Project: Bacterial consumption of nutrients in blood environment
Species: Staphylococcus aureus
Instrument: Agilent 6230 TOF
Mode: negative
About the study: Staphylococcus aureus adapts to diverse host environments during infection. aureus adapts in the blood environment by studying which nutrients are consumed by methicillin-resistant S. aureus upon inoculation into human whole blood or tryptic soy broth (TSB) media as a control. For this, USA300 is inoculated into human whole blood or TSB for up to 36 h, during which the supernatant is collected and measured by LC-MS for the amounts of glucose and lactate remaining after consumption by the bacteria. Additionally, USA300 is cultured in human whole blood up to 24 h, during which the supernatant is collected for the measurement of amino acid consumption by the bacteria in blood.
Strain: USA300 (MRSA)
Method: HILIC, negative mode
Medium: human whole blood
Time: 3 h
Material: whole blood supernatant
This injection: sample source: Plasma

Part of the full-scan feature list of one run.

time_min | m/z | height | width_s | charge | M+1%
1.07 | 171.063 | 4.4e4 | 9 | - | -
1.07 | 220.768 | 4.4e4 | 22 | - | -
1.07 | 338.025 | 4.1e4 | 4 | - | -
1.07 | 162.837 | 4.1e4 | 12 | - | -
1.07 | 159.100 | 3.8e4 | 3 | - | -
1.09 | 85.028 | 2.8e5 | 13 | 1 | 5
1.09 | 201.031 | 1.4e5 | 4 | - | -
1.09 | 222.763 | 1.0e5 | 21 | - | -
1.09 | 224.761 | 8.1e4 | 22 | - | -
1.09 | 131.031 | 5.2e4 | 11 | - | -
1.09 | 288.106 | 4.5e4 | 13 | - | -
1.09 | 150.979 | 4.4e4 | 6 | - | -
1.09 | 280.059 | 3.9e4 | 4 | - | -
1.10 | 224.939 | 3.5e5 | 6 | 1 | 7
1.10 | 395.045 | 2.2e5 | 4 | - | -
1.10 | 397.044 | 2.0e5 | 5 | - | -
1.10 | 131.069 | 1.3e5 | 5 | - | -
1.10 | 218.964 | 1.2e5 | 8 | - | -
1.10 | 167.047 | 1.2e5 | 5 | - | -
1.10 | 220.961 | 4.5e4 | 9 | - | -
1.10 | 217.031 | 4.0e4 | 10 | - | -
1.12 | 145.012 | 6.0e6 | 11 | 1 | 6
1.12 | 315.118 | 5.4e5 | 6 | 1 | 16
1.12 | 101.023 | 4.1e5 | 11 | 1 | 5
1.12 | 184.944 | 3.2e5 | 6 | - | -
1.12 | 186.941 | 3.0e5 | 6 | - | -
1.12 | 178.815 | 1.4e5 | 12 | - | -
1.12 | 168.014 | 1.1e5 | 5 | - | -
1.12 | 507.223 | 8.2e4 | 4 | 1 | 31
1.12 | 216.047 | 7.9e4 | 8 | - | -
1.12 | 180.813 | 7.1e4 | 10 | - | -
1.12 | 457.201 | 4.8e4 | 4 | 1 | 33
1.12 | 99.008 | 4.4e4 | 10 | - | -
1.14 | 117.019 | 6.9e5 | 10 | 1 | 5
1.14 | 152.993 | 5.2e4 | 9 | - | -
1.14 | 73.029 | 5.0e4 | 10 | - | -
1.15 | 238.084 | 6.3e4 | 10 | - | -
1.15 | 139.013 | 3.9e4 | 10 | - | -
1.17 | 115.002 | 1.4e5 | 15 | - | -
1.17 | 111.007 | 1.0e5 | 21 | - | -
1.17 | 347.145 | 7.2e4 | 11 | - | -
1.17 | 185.042 | 6.7e4 | 4 | - | -
1.17 | 359.033 | 4.9e4 | 7 | - | -
1.17 | 448.305 | 4.5e4 | 5 | - | -
1.17 | 170.947 | 4.2e4 | 6 | - | -
1.19 | 133.013 | 2.3e6 | 10 | 1 | 5
1.19 | 147.029 | 3.3e5 | 10 | 1 | 7
1.19 | 243.967 | 1.0e5 | 11 | - | -
1.19 | 181.048 | 7.3e4 | 12 | - | -
1.19 | 266.738 | 6.5e4 | 18 | - | -
1.19 | 268.737 | 6.3e4 | 18 | - | -
1.19 | 221.022 | 4.1e4 | 8 | - | -
1.20 | 103.003 | 5.4e5 | 11 | 1 | 4
1.20 | 59.014 | 1.3e5 | 10 | - | -
1.20 | 214.026 | 9.7e4 | 10 | - | -
1.20 | 249.018 | 9.2e4 | 8 | - | -
1.20 | 195.049 | 7.5e4 | 8 | - | -
1.20 | 178.048 | 6.7e4 | 10 | - | -
1.20 | 128.000 | 6.1e4 | 7 | - | -
1.20 | 259.007 | 4.5e4 | 12 | - | -
1.22 | 140.994 | 2.5e6 | 11 | 1 | 4
1.22 | 105.018 | 2.0e6 | 12 | 1 | 4
1.22 | 87.008 | 1.4e6 | 11 | 1 | 4
1.22 | 321.045 | 3.5e5 | 4 | - | -
1.22 | 199.803 | 1.8e5 | 5 | - | -
1.22 | 337.042 | 8.1e4 | 4 | - | -
1.22 | 351.057 | 7.5e4 | 6 | - | -
1.22 | 219.014 | 6.3e4 | 7 | - | -
1.22 | 331.042 | 5.7e4 | 11 | - | -
1.22 | 401.071 | 4.6e4 | 6 | - | -
1.22 | 201.800 | 4.4e4 | 5 | - | -
1.22 | 323.060 | 4.1e4 | 8 | - | -
1.22 | 122.983 | 4.0e4 | 11 | - | -
1.24 | 309.045 | 2.8e5 | 10 | 1 | 14
1.24 | 211.042 | 2.7e5 | 6 | - | -
1.24 | 210.999 | 2.6e5 | 5 | - | -
1.24 | 161.044 | 1.2e5 | 11 | - | -
1.24 | 241.011 | 9.4e4 | 13 | - | -
1.24 | 325.043 | 6.1e4 | 8 | - | -
1.25 | 191.018 | 8.7e6 | 12 | 1 | 7
1.25 | 405.027 | 1.5e5 | 9 | - | -
1.25 | 289.034 | 6.0e4 | 4 | - | -
1.25 | 225.059 | 5.3e4 | 8 | - | -
1.27 | 416.130 | 1.6e5 | 10 | - | -
1.27 | 231.031 | 7.3e4 | 4 | - | -
1.27 | 185.039 | 6.1e4 | 5 | - | -
1.27 | 201.055 | 4.6e4 | 7 | - | -
1.29 | 187.040 | 9.2e6 | 7 | 1 | 7
1.29 | 89.023 | 7.3e6 | 12 | 1 | 4
1.29 | 124.999 | 5.4e6 | 13 | 1 | 4
1.29 | 186.044 | 2.3e6 | 7 | - | -
1.29 | 179.054 | 5.0e5 | 9 | - | -
1.29 | 149.008 | 4.2e5 | 12 | 1 | 6
1.29 | 1108.043 | 7.9e4 | 7 | 1 | 28
1.29 | 136.030 | 4.5e4 | 15 | - | -
1.29 | 180.054 | 4.4e4 | 9 | - | -
1.30 | 119.034 | 3.7e5 | 15 | 1 | 5
1.30 | 207.046 | 1.9e5 | 8 | - | -
1.30 | 177.038 | 1.6e5 | 13 | - | -
1.30 | 206.050 | 5.6e4 | 6 | - | -
1.32 | 203.032 | 1.7e5 | 9 | - | -
1.32 | 155.010 | 1.6e5 | 17 | 1 | 6
1.32 | 213.000 | 1.3e5 | 13 | - | -
1.32 | 228.989 | 1.0e5 | 14 | - | -
1.32 | 217.049 | 8.2e4 | 7 | - | -
1.32 | 202.040 | 5.2e4 | 12 | - | -
1.32 | 353.072 | 5.1e4 | 6 | - | -
1.32 | 299.080 | 4.8e4 | 11 | - | -
1.32 | 367.053 | 4.8e4 | 11 | - | -
1.32 | 443.177 | 3.9e4 | 10 | 1 | 25
1.34 | 175.024 | 9.5e5 | 15 | 1 | 8
1.34 | 311.066 | 1.4e5 | 7 | - | -
1.35 | 135.028 | 7.6e5 | 17 | - | -
1.35 | 149.041 | 1.6e5 | 6 | - | -
1.35 | 160.059 | 1.5e5 | 10 | - | -
1.35 | 190.019 | 1.0e5 | 6 | - | -
1.35 | 417.149 | 8.0e4 | 3 | - | -
1.35 | 196.037 | 7.9e4 | 10 | - | -
1.35 | 174.036 | 7.9e4 | 8 | - | -
1.35 | 366.050 | 7.4e4 | 4 | - | -
1.35 | 320.062 | 7.1e4 | 16 | - | -
1.35 | 483.243 | 7.0e4 | 4 | - | -
1.35 | 499.203 | 5.1e4 | 6 | 1 | 27
1.35 | 248.073 | 4.5e4 | 9 | - | -
1.35 | 319.061 | 4.5e4 | 5 | - | -
1.37 | 128.034 | 2.1e6 | 6 | 1 | 7
1.37 | 164.010 | 1.9e6 | 6 | - | -
1.37 | 257.076 | 6.6e5 | 5 | 1 | 13
1.37 | 166.008 | 6.5e5 | 6 | - | -
1.37 | 277.094 | 5.1e5 | 6 | 1 | 18
1.37 | 370.160 | 1.9e5 | 5 | 1 | 19
1.37 | 376.162 | 1.8e5 | 6 | - | -
1.37 | 356.145 | 1.7e5 | 5 | - | -
1.37 | 241.117 | 1.5e5 | 6 | 1 | 17
1.37 | 146.044 | 1.4e5 | 5 | - | -
1.37 | 469.229 | 1.2e5 | 3 | 1 | 25
1.37 | 234.059 | 1.2e5 | 9 | - | -
1.37 | 377.159 | 9.1e4 | 5 | - | -
1.37 | 378.158 | 7.9e4 | 6 | - | -
1.37 | 242.027 | 6.5e4 | 8 | - | -
1.37 | 363.139 | 6.2e4 | 7 | - | -
1.37 | 403.136 | 5.8e4 | 5 | 1 | 37
1.37 | 275.089 | 5.0e4 | 5 | 1 | 32
1.37 | 185.992 | 4.7e4 | 6 | - | -
1.39 | 178.838 | 1.5e5 | 5 | - | -
1.39 | 176.838 | 1.4e5 | 4 | - | -
1.39 | 295.052 | 1.4e5 | 6 | - | -
1.39 | 362.146 | 1.2e5 | 5 | - | -
1.39 | 455.213 | 1.1e5 | 3 | - | -
1.39 | 182.022 | 7.4e4 | 8 | - | -
1.39 | 185.026 | 4.7e4 | 5 | - | -
1.40 | 80.974 | 9.5e6 | 54 | 1 | 1
1.40 | 197.806 | 1.1e6 | 8 | - | -
1.40 | 263.079 | 8.9e5 | 5 | 1 | 14
1.40 | 195.809 | 8.5e5 | 8 | - | -
1.40 | 199.803 | 5.6e5 | 8 | 1 | 2
1.40 | 200.096 | 2.5e5 | 8 | 1 | 12
1.40 | 153.867 | 1.4e5 | 14 | 1 | 14
1.40 | 92.927 | 8.0e4 | 20 | - | -
1.40 | 94.924 | 5.5e4 | 20 | - | -
1.40 | 193.813 | 5.2e4 | 8 | - | -
1.40 | 70.945 | 5.2e4 | 8 | - | -
1.40 | 228.104 | 3.9e4 | 5 | - | -
1.40 | 72.942 | 3.8e4 | 7 | - | -
1.42 | 348.131 | 1.4e5 | 5 | 1 | 23
1.42 | 160.840 | 6.9e4 | 12 | - | -
1.42 | 162.837 | 6.7e4 | 13 | - | -
1.42 | 495.301 | 5.8e4 | 8 | 1 | 35
1.44 | 955.972 | 1.3e6 | 53 | 1 | 22
1.44 | 233.028 | 1.6e5 | 8 | - | -
1.47 | 170.831 | 3.1e6 | 4 | - | -
1.47 | 172.830 | 2.6e6 | 3 | 1 | 7
1.47 | 168.835 | 2.0e6 | 4 | - | -
1.47 | 171.832 | 2.0e5 | 4 | - | -
1.50 | 202.997 | 1.9e5 | 10 | 1 | 9
1.50 | 357.033 | 4.9e4 | 4 | - | -
1.50 | 411.092 | 4.0e4 | 6 | - | -
1.52 | 335.048 | 7.8e5 | 7 | 1 | 15
1.52 | 179.054 | 4.9e5 | 6 | 1 | 9
1.52 | 167.019 | 4.5e5 | 10 | 1 | 10
1.52 | 277.093 | 2.8e5 | 4 | - | -
1.52 | 136.885 | 2.7e5 | 23 | - | -
1.52 | 296.062 | 1.4e5 | 6 | - | -
1.52 | 359.049 | 1.3e5 | 8 | 1 | 17
1.52 | 347.083 | 1.3e5 | 5 | - | -
1.52 | 165.028 | 1.2e5 | 5 | - | -
1.52 | 377.058 | 7.6e4 | 6 | - | -
1.52 | 241.117 | 7.5e4 | 5 | - | -
1.52 | 376.161 | 6.5e4 | 3 | - | -
1.52 | 358.045 | 6.1e4 | 6 | - | -
1.52 | 303.056 | 5.8e4 | 7 | - | -
1.52 | 364.125 | 4.6e4 | 9 | - | -
1.52 | 315.091 | 4.2e4 | 5 | - | -
1.52 | 377.153 | 4.2e4 | 6 | - | -
1.52 | 185.021 | 4.2e4 | 8 | - | -
1.52 | 378.152 | 3.8e4 | 7 | - | -
1.53 | 191.019 | 2.5e6 | 8 | 1 | 8
1.53 | 128.034 | 1.8e6 | 5 | 1 | 7
1.53 | 132.867 | 6.5e5 | 11 | - | -
1.53 | 257.076 | 6.4e5 | 5 | 1 | 14
